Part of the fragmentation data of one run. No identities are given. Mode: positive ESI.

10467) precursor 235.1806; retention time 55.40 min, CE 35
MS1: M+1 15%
86.0391=9999
87.1169=671

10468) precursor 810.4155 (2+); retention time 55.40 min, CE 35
666.1597=1302
679.8481=3371
680.5226=2112
722.7005=1448
736.6456=9999
788.1104=1477
793.5671=404
801.7624=3137
802.5361=689
994.3674=409
1065.4414=853
1066.4790=374
1164.5190=2164
1165.5344=1163
1221.5273=869
1222.4960=438

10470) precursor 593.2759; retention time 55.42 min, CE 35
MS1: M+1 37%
533.3024=9999
534.3267=3667
565.2422=387

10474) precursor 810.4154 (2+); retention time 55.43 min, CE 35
308.1678=401
456.2133=314
538.3026=377
666.0699=2673
680.0544=9496
681.0100=929
722.6147=2712
727.7200=351
736.3138=9999
736.9630=9311
788.0834=2656
792.6743=318
793.3445=622
793.9484=518
801.8337=5966
802.5613=1535
994.3882=832
995.3469=349
1065.3982=1438
1066.4276=911
1164.4753=3432
1165.5267=1941
1166.6710=303
1221.4948=1560
1222.5126=975
1358.5997=351

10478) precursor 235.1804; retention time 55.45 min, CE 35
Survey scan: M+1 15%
86.0451=9999
87.0519=616

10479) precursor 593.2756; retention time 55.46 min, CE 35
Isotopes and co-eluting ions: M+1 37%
533.3110=9999
534.3075=3662
535.2961=724

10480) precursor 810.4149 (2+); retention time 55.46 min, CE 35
308.2202=477
538.2518=332
666.1189=2622
680.0455=9042
681.0735=665
722.5881=2529
727.6158=376
728.3464=303
736.3846=9999
737.0099=7363
788.1023=2639
788.9267=389
793.2306=809
794.0068=583
801.9341=6738
994.3796=782
1065.4651=1481
1066.4425=741
1164.5312=3610
1165.5446=1830
1221.4895=1467
1222.5288=958

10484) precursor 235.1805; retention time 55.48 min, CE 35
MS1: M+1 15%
86.0680=9999
87.1256=580

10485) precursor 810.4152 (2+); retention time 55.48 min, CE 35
666.0884=1332
667.0914=363
680.0619=5195
681.0932=974
722.6644=1305
727.7012=481
736.5926=9999
737.5294=1966
788.1022=1636
789.0744=330
793.3557=525
801.7323=1194
994.4026=359
1065.4028=873
1066.5459=568
1164.4337=1963
1165.5298=1394
1166.5005=363
1221.4760=840
1222.5120=575

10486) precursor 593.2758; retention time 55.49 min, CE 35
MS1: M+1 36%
533.3578=9535
534.3244=9999
535.2766=911
565.2634=368
566.2940=324

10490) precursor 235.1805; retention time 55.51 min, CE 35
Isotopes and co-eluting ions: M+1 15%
86.0644=9999
87.0541=566

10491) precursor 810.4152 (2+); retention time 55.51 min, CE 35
308.2406=331
666.0671=2636
667.0095=526
671.2596=347
680.0538=8407
681.0822=1949
722.7206=1763
723.5804=593
727.6844=499
728.5670=436
736.2823=8637
737.0687=9999
738.0562=743
788.0995=2510
789.0129=643
792.8066=488
793.6039=747
794.5934=515
801.3935=788
802.0919=1267
994.3483=965
995.4009=452
1065.4285=1310
1066.4539=758
1067.4319=372
1163.9973=352
1164.6007=2695
1165.5530=1833
1166.6460=543
1221.5122=1514
1222.5433=709
1223.5492=327

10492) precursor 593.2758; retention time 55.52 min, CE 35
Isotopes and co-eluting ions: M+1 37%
533.3472=9999
534.2913=5117
535.2653=301
565.2632=325

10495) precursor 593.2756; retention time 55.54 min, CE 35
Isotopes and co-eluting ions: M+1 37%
533.2956=9999
534.3228=3457
565.3288=380

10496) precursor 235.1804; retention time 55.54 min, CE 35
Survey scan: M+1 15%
86.0414=9999
87.0679=589

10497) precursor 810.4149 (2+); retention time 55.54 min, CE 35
666.1109=1263
680.0538=4721
681.0295=1099
722.4095=842
723.0297=540
727.6954=384
736.6065=9999
737.5587=1454
788.0757=1560
793.6104=616
801.9244=1177
994.3604=424
1065.4822=801
1066.4453=432
1164.4663=1684
1165.5197=1067
1166.5343=341
1221.4626=745
1222.5284=543

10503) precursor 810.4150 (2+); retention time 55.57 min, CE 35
666.0829=1112
667.0425=305
679.8050=2546
680.6013=3613
722.3852=707
722.9947=748
727.6877=319
736.5917=9999
737.5709=1897
788.1358=1723
789.1352=330
793.6745=505
801.9771=1348
994.4630=540
1065.3975=606
1066.4083=469
1164.4559=1930
1165.4893=1160
1166.4769=382
1221.5670=898
1222.5869=475

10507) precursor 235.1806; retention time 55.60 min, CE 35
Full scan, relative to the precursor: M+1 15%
86.0675=9999
87.1367=555

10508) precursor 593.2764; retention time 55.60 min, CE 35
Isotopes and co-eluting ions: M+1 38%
533.3203=9999
534.2600=3589
565.2925=338

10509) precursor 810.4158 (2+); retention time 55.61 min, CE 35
308.2427=460
456.1909=362
609.3342=316
666.0623=2253
666.9996=508
679.8596=4809
680.5549=4838
681.5038=646
722.5854=2459
723.5510=559
727.8393=583
728.5422=325
736.4081=9887
737.1130=9999
788.1230=2595
789.1284=498
792.8981=660
793.7210=953
794.5905=443
801.3456=574
802.0250=2140
994.3593=918
995.5031=491
1065.5295=1297
1066.4894=787
1164.4612=3073
1165.5581=1919
1166.5155=480
1221.5204=1448
1222.5801=880
1223.5413=370

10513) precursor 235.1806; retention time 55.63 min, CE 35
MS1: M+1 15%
86.0370=9999
87.0559=544

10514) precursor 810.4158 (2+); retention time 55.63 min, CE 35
308.2325=323
666.0616=1526
667.0109=342
679.7870=2990
680.5218=3235
681.4273=361
722.6593=1584
723.6444=307
727.8062=502
736.5596=9999
737.5379=2715
787.8427=833
788.6486=1017
793.1082=641
793.8901=376
801.7573=1367
802.4974=414
994.4641=468
1065.4315=851
1066.4359=469
1164.4349=1835
1165.5593=1151
1166.5621=401
1221.5068=808
1222.5715=550

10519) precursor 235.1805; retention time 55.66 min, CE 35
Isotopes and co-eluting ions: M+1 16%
86.0330=9999
87.0683=568

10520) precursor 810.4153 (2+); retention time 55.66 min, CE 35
666.1065=1308
679.8154=3073
680.4769=2135
681.1357=1242
722.4124=776
723.1772=679
727.7217=310
736.5597=9999
737.5350=1913
788.0979=1359
789.0618=369
793.7264=787
801.4059=425
802.1149=1089
994.3379=453
1065.4878=716
1066.4622=403
1164.4883=1870
1165.5675=1128
1166.5260=367
1221.4946=717
1222.5175=616

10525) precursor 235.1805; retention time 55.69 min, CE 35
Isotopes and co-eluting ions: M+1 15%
86.0536=9999
87.0713=558

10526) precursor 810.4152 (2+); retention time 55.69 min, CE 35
308.2751=348
456.2963=411
666.1383=1722
666.9486=492
679.8357=4050
680.4626=4914
681.4100=503
722.6114=2004
723.5674=518
727.9167=434
736.3468=9999
737.1226=8793
788.0240=2063
788.9119=489
793.2697=556
793.9657=520
801.7742=1753
802.4597=478
994.4106=667
995.4127=372
1065.4363=1242
1066.5109=634
1164.4476=2800
1165.5188=1600
1166.5996=613
1221.4968=1334
1222.5223=818
1223.4734=453

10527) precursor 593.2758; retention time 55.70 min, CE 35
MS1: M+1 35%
533.3192=9999
534.2889=3420

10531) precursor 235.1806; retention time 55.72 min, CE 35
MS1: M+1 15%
86.0383=9999
87.0558=591

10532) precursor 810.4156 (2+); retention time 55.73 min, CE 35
666.1293=1218
667.0615=437
679.8857=2878
680.5323=2607
681.5472=318
722.6489=1184
736.6155=9999
737.6121=1599
787.8558=914
788.6110=827
793.6240=625
801.8415=1208
994.4039=398
1065.4719=778
1066.4861=337
1164.4677=1714
1165.5201=1113
1166.4854=451
1221.4963=781
1222.5638=496

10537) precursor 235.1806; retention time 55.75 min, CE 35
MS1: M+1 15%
86.0804=9999
87.1486=486

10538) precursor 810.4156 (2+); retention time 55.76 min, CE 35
308.2062=441
439.2335=329
456.2171=380
666.1284=2286
666.8851=364
671.6425=338
680.0322=8617
681.0507=2037
722.3764=1221
723.2027=1300
727.6415=559
728.5823=465
736.3658=9999
737.1503=8998
787.9690=1925
788.7032=1244
793.1777=1072
794.2114=529
801.7551=2475
802.5536=661
994.3199=588
995.5204=399
1065.4578=1445
1066.3829=704
1164.4978=3527
1165.5427=1601
1166.4802=613
1221.4929=1210
1222.5107=838

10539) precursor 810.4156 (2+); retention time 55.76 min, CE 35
665.8154=598
666.5975=665
679.8892=3274
680.5624=2573
722.6431=1054
723.5140=489
736.5594=9999
737.5116=2297
787.8354=882
788.5844=960
793.1761=377
794.1602=319
801.9539=2973
1065.4297=687
1066.3840=469
1164.5645=1950
1165.5281=1094
1166.4384=515
1221.4979=657
1222.5295=404

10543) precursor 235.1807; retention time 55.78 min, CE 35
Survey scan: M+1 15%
86.0466=9999
87.0250=614

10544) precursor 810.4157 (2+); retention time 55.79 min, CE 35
666.1032=1224
680.0385=5307
680.9875=1000
722.6215=1152
723.3278=402
728.1296=307
736.6149=9999
737.5635=2234
788.0932=1605
793.4561=486
801.7459=1321
994.4489=411
1065.4819=925
1066.4821=413
1164.4766=1632
1165.5167=1411
1166.4932=521
1221.5385=757
1222.5757=543

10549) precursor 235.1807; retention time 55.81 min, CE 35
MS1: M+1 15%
86.0467=9999
87.0944=669

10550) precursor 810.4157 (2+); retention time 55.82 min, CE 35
666.2000=1227
680.0972=4602
681.1262=810
722.6794=1235
723.5337=333
736.6439=9999
737.5991=1699
788.1567=1377
793.1597=680
801.4424=390
802.0433=1014
994.3970=425
1065.4753=688
1066.4771=429
1164.4486=1636
1165.4852=1082
1166.5010=402
1221.5217=627
1222.5194=497

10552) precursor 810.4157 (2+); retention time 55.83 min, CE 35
308.2394=304
666.2031=1473
667.0601=349
679.7822=1664
680.4822=4624
681.5312=331
722.3267=437
723.0963=1417
728.2197=376
736.7147=9999
737.5047=2949
788.2729=1396
789.1264=831
793.7640=689
801.7725=2414
802.4731=4863
994.5200=314
1065.4381=638
1066.4717=852
1067.4823=316
1164.4562=1528
1165.4404=2179
1166.5444=804
1221.4424=485
1222.4432=870
1223.5059=307

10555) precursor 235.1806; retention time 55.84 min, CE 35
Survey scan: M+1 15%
86.0653=9999
87.1343=596

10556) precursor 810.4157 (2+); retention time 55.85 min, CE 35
665.8776=721
666.6367=856
679.8355=3217
680.5516=2612
681.4338=330
722.5843=1352
723.5555=388
736.6161=9999
737.6328=1940
788.2208=1883
793.0597=494
794.0462=401
801.7281=1455
994.3826=491
1065.4189=726
1066.5559=386
1164.4351=1706
1165.5303=1205
1166.5637=444
1221.4832=715
1222.4836=564

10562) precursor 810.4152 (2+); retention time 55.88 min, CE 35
666.1037=1333
667.0204=349
679.8318=2729
680.4757=2895
681.5065=372
722.3788=665
723.0977=765
727.8086=394
736.5987=9999
737.6147=1588
788.0599=1463
789.0283=348
793.0996=574
794.0491=312
801.8609=1149
994.3887=393
1065.5601=850
1066.6167=341
1164.5176=1661
1165.5087=1102
1166.5028=459
1221.5190=782
1222.5151=599

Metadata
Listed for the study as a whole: Jatropha curcas, blank sample
Instrument: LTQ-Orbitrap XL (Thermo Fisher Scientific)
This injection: isolate: KDRI2022_SE15_JC0001; tissue: fruit; organism: Jatropha curcas; dev stage: stage 1 (female flower-buds)
Dataset: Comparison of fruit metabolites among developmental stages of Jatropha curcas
